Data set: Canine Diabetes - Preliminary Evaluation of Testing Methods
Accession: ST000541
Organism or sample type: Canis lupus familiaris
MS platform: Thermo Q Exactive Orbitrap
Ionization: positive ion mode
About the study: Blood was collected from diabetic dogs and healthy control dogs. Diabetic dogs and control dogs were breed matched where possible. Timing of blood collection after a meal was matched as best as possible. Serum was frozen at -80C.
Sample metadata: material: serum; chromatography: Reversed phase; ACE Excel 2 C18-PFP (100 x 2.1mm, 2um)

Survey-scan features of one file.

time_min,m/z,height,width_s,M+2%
13.83,204.1379,4.9e5,3,-
13.83,91.0084,2.7e5,9,-
13.83,103.0864,2.0e5,11,-
13.86,92.0059,7.8e4,9,-
13.88,411.0928,2.5e5,4,23
13.88,445.2550,2.5e5,3,-
13.88,405.2624,1.6e5,3,-
13.88,371.1008,9.4e4,4,-
13.88,111.0543,9.2e4,5,-
13.89,389.1108,2.9e5,4,-
13.89,108.0228,1.7e5,103,-
13.89,406.1380,8.5e4,2,-
13.91,209.1531,5.0e5,4,-
13.91,91.0082,2.7e5,3,-
13.92,303.2311,7.4e5,3,-
13.92,196.4935,9.6e4,96,-
13.93,70.9910,1.6e5,14,-
13.93,282.9096,1.0e5,109,-
13.94,85.0760,4.7e5,3,-
13.94,119.0134,1.9e5,103,-
13.94,424.7766,1.7e5,118,-
13.94,322.2942,1.5e5,5,-
13.94,305.2678,9.7e4,7,-
13.94,98.5150,9.2e4,48,-
13.94,327.2500,8.0e4,7,-
13.96,225.2208,9.0e4,11,-
13.96,255.2312,8.3e4,4,-
13.97,111.9875,9.3e4,18,-
13.97,207.5010,8.9e4,32,-
13.98,89.0081,6.6e5,12,-
13.98,113.5180,4.0e5,269,-
13.98,325.1423,9.9e4,4,-
14.01,85.0760,3.0e5,4,-
14.01,184.4851,1.2e5,95,-
14.01,316.3201,1.1e5,4,-
14.02,223.9878,4.5e5,212,-
14.03,410.3469,1.2e5,4,-
14.05,91.0055,1.2e5,15,-
14.06,156.9903,3.8e5,296,-
14.07,130.5216,7.6e5,134,-
14.07,70.9910,1.6e5,7,-
14.07,158.9858,1.4e5,170,-
14.07,202.5089,1.0e5,67,-
14.07,84.0576,9.1e4,9,-
14.08,510.3545,2.2e5,5,-
14.11,249.1842,4.5e5,3,-
14.11,366.3205,4.5e5,4,-
14.11,91.0084,2.7e5,15,-
14.11,371.2758,1.8e5,4,-
14.11,349.2940,1.5e5,4,-
14.11,91.5020,1.3e5,61,-
14.11,92.0062,1.0e5,4,-
14.11,283.2240,9.4e4,4,-
14.11,261.2419,8.8e4,4,-
14.12,195.9930,5.9e5,154,-
14.12,131.0223,1.3e5,114,-
14.12,153.9930,9.1e4,169,-
14.14,111.9876,9.2e4,8,-
14.15,363.2188,3.3e5,3,-
14.15,119.0254,1.6e5,154,-
14.15,385.2010,7.8e4,3,-
14.16,84.0577,8.3e4,5,-
14.18,89.0081,5.6e5,4,-
14.18,103.0864,2.2e5,6,-
14.18,322.2369,1.7e5,4,-
14.18,300.2890,1.3e5,5,-
14.18,318.0628,1.1e5,3,-
14.18,255.2313,1.0e5,4,-
14.18,228.5927,9.9e4,3,-
14.18,93.5030,8.1e4,73,-
14.19,89.5066,8.5e5,10,-
14.19,322.2943,5.1e5,4,-
14.19,203.1061,3.4e5,4,-
14.19,327.2497,3.2e5,4,-
14.19,305.2678,2.9e5,4,-
14.19,111.0508,2.6e5,66,-
14.19,92.5032,2.5e5,32,-
14.19,161.0958,1.6e5,3,-
14.21,213.1843,2.0e5,4,-
14.23,228.2681,2.1e5,5,-
14.25,283.2623,1.6e5,4,-
14.26,89.0081,5.7e5,3,-
14.26,111.0379,4.5e5,12,-
14.28,218.1534,9.0e5,3,-
14.28,233.1894,8.7e5,3,-
14.28,251.1999,3.4e5,4,-
14.28,261.2417,1.7e5,4,-
14.28,283.2240,1.6e5,3,-
14.28,139.0751,1.3e5,3,-
14.28,274.2156,8.2e4,3,-
14.29,219.1738,5.4e5,3,-
14.29,502.3729,1.1e5,5,-
14.29,112.0503,1.1e5,5,-
14.29,420.7637,9.3e4,85,-
14.30,109.0225,5.0e5,17,-
14.30,433.2652,9.2e4,38,-
14.32,269.2468,2.2e5,4,-
14.32,70.9910,1.6e5,18,-
14.33,283.2623,2.2e5,3,-
14.33,92.0063,1.2e5,9,-
14.36,458.3466,1.6e5,10,-
14.37,701.5566,1.3e5,56,-
14.38,85.0760,8.9e5,9,-
14.38,81.5204,5.5e5,9,-
14.38,91.0084,3.0e5,15,-
14.38,432.2641,1.3e5,33,-
14.40,111.0379,4.0e5,6,-
14.40,110.9889,3.0e5,22,-
14.40,328.3199,1.6e5,4,-
14.40,310.3094,1.5e5,4,-
14.40,350.3026,9.1e4,3,-
14.42,414.3204,2.2e5,10,-
14.42,419.2760,1.2e5,11,-
14.44,283.2624,4.1e5,4,-
14.44,241.2155,7.8e4,44,-
14.45,111.0534,2.0e5,5,-
14.45,311.1616,1.4e5,5,-
14.45,112.0505,1.1e5,9,-
14.46,342.2774,8.9e4,39,-
14.48,482.3234,6.9e5,4,-
14.48,91.0083,3.0e5,8,-
14.48,227.2000,1.5e5,6,-
14.48,398.3250,1.4e5,5,-
14.48,614.4825,9.3e4,8,-
14.49,89.5066,7.1e5,5,-
14.49,370.2942,2.3e5,6,-
14.49,432.7636,1.6e5,82,-
14.49,375.2497,1.3e5,5,-
14.49,227.1273,7.9e4,5,-
14.50,92.0063,9.6e4,10,-
14.50,130.0348,9.1e4,48,-
14.51,328.3200,1.6e5,3,-
14.51,310.3094,1.4e5,4,-
14.53,277.1791,5.9e5,4,-
14.53,262.1431,2.6e5,4,-
14.54,103.0864,2.7e5,7,-
14.54,70.9910,1.6e5,18,-
14.54,570.4564,1.5e5,7,-
14.55,81.5204,4.2e5,14,-
14.55,111.0507,2.6e5,13,-
14.55,221.1530,1.0e5,3,-
14.55,78.9987,9.9e4,64,-
14.57,283.2624,3.5e5,4,-
14.57,468.3893,1.3e5,3,-
14.58,163.0749,5.4e5,8,-
14.58,360.1795,1.9e5,7,-
14.59,365.1348,3.4e5,8,-
14.59,343.1531,3.1e5,8,-
14.59,403.2466,1.3e5,10,-
14.59,297.2411,8.2e4,5,-
14.61,526.4306,2.6e5,9,-
14.62,92.5031,2.8e5,33,-
14.63,311.1610,6.5e5,6,-
14.63,331.6746,5.7e5,6,-
14.63,332.6725,2.4e5,7,-
14.63,310.1615,2.0e5,6,-
14.63,320.1666,1.7e5,6,-
14.63,309.6626,1.6e5,4,-
14.63,302.1752,1.3e5,6,-
14.65,546.3520,5.4e5,6,7
14.65,312.1591,2.8e5,6,-
14.65,424.3622,2.3e5,3,-
14.65,104.1068,2.3e5,6,-
14.66,92.0062,1.1e5,9,-
14.67,84.0576,1.1e5,25,-
14.67,487.3597,9.6e4,13,-
14.67,443.2400,8.0e4,10,-
14.69,482.4041,5.6e5,9,-
14.69,91.0083,2.8e5,6,-
14.70,313.1424,3.3e5,3,-
14.70,275.2575,1.8e5,4,-
14.70,297.2397,1.1e5,4,-
14.70,112.0503,1.0e5,4,-
14.70,190.0495,9.6e4,3,-
14.72,205.0854,8.2e5,3,-
14.72,229.5823,3.4e5,4,-
14.72,209.0689,2.2e5,4,-
14.72,210.0668,1.1e5,3,-
14.72,301.1404,1.1e5,4,-
14.72,230.5797,1.1e5,4,-
14.72,92.0062,1.0e5,10,-
14.72,299.2572,9.5e4,14,-
14.72,283.2624,8.1e4,6,-
14.73,380.3360,4.2e5,3,-
14.73,228.2317,2.1e5,5,-
14.73,385.2916,1.9e5,3,-
14.73,556.0608,1.8e5,3,-
14.73,363.3090,1.4e5,3,-
14.74,796.6228,9.3e4,29,-
14.76,438.3779,8.4e5,8,4
14.76,433.7630,4.9e5,138,-
14.76,89.0081,4.8e5,6,-
14.76,443.3332,3.5e5,7,-
14.76,421.3515,1.6e5,7,-
14.76,435.2632,1.3e5,55,-
14.77,109.0225,3.6e5,12,-
14.77,81.5204,3.3e5,18,-
14.79,256.2991,3.5e5,10,-
14.81,336.3098,6.4e5,3,-
14.81,445.1192,5.7e5,4,27
